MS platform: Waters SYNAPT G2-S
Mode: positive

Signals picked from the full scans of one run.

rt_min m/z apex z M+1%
2.13 239.979 7.4e2 - -
2.13 370.981 5.4e2 - -
2.13 279.004 5.1e2 - -
2.13 124.028 5.1e2 - -
2.13 232.001 4.2e2 - -
2.13 368.005 4.1e2 - -
2.15 176.037 1.4e3 - -
2.15 181.977 1.3e3 - -
2.15 227.050 1.3e3 - -
2.15 367.006 1.2e3 - -
2.15 339.053 9.4e2 - -
2.15 285.049 7.7e2 - -
2.15 139.034 7.3e2 - -
2.15 169.008 7.2e2 - -
2.15 130.031 5.9e2 - -
2.15 318.038 5.7e2 - -
2.15 205.038 4.7e2 - -
2.16 307.068 1.8e3 - -
2.16 281.046 1.7e3 - -
2.16 321.111 1.6e3 - -
2.16 214.989 8.7e2 - -
2.16 174.991 6.8e2 - -
2.16 419.028 6.6e2 - -
2.16 110.013 6.2e2 - -
2.18 211.083 5.0e3 - -
2.18 287.066 9.8e2 - -
2.18 174.076 8.4e2 - -
2.18 169.967 7.1e2 - -
2.18 352.045 6.9e2 - -
2.20 215.000 1.6e3 - -
2.20 307.092 7.8e2 - -
2.20 188.047 5.4e2 - -
2.21 174.083 1.2e3 - -
2.21 339.064 9.2e2 - -
2.21 237.025 7.6e2 - -
2.21 321.058 6.7e2 - -
2.21 144.021 5.4e2 - -
2.21 382.085 4.9e2 - -
2.23 273.037 2.1e3 - -
2.23 337.116 1.4e3 - -
